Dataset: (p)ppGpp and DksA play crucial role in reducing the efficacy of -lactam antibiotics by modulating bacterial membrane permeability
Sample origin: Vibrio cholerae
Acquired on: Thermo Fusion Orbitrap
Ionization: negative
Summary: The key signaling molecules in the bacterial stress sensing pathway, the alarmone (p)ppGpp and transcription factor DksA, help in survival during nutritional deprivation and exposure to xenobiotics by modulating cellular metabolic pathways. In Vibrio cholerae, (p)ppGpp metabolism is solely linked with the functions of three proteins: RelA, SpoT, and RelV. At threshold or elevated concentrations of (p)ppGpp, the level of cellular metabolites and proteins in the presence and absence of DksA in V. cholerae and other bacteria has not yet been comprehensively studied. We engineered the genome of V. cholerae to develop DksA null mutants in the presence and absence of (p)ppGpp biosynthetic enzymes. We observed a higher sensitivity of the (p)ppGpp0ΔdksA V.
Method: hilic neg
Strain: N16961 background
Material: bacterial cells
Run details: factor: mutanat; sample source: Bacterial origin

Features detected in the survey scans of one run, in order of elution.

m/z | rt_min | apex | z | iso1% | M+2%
136.9414 | 14.78 | 5.5e3 | - | - | -
223.0200 | 14.78 | 5.1e3 | - | - | -
187.0098 | 14.81 | 1.0e4 | - | - | -
115.0399 | 14.84 | 3.6e4 | 1 | 9 | -
158.0821 | 14.84 | 5.6e3 | - | - | -
129.0192 | 14.84 | 5.6e3 | - | - | -
380.8895 | 14.84 | 4.8e3 | - | - | -
530.8501 | 14.84 | 4.4e3 | - | - | -
127.0011 | 14.87 | 3.9e4 | - | - | -
132.9818 | 14.90 | 1.2e4 | - | - | -
446.7635 | 14.90 | 4.3e3 | - | - | -
400.7579 | 14.93 | 5.1e3 | - | - | -
75.0086 | 14.99 | 3.7e4 | - | - | -
566.7696 | 14.99 | 5.2e3 | - | - | -
143.9784 | 14.99 | 5.2e3 | - | - | -
420.2507 | 14.99 | 4.4e3 | - | - | -
178.9781 | 15.01 | 4.4e3 | - | - | -
143.0712 | 15.07 | 3.7e4 | - | - | -
132.0202 | 15.07 | 4.3e3 | - | - | -
225.1861 | 15.10 | 4.8e3 | - | - | -
147.0297 | 15.10 | 4.6e3 | - | - | -
378.8647 | 15.13 | 6.4e3 | - | - | -
135.0310 | 15.13 | 5.1e3 | - | - | -
426.8007 | 15.13 | 5.0e3 | - | - | -
352.9192 | 15.13 | 4.4e3 | - | - | -
640.7208 | 15.16 | 4.3e3 | - | - | -
127.0011 | 15.22 | 4.2e4 | - | - | -
174.9924 | 15.22 | 3.6e4 | - | - | -
664.7643 | 15.25 | 5.1e3 | - | - | -
96.9599 | 15.28 | 4.9e3 | - | - | -
320.7469 | 15.28 | 4.5e3 | - | - | -
360.8227 | 15.31 | 1.1e4 | - | - | -
215.0328 | 15.31 | 5.0e3 | - | - | -
299.0025 | 15.34 | 1.0e4 | - | - | -
158.0821 | 15.34 | 5.4e3 | - | - | -
410.9100 | 15.34 | 4.3e3 | - | - | -
115.0399 | 15.42 | 3.9e4 | - | - | -
396.9797 | 15.42 | 6.9e3 | - | - | -
254.8907 | 15.42 | 5.2e3 | - | - | -
526.7688 | 15.42 | 4.9e3 | - | - | -
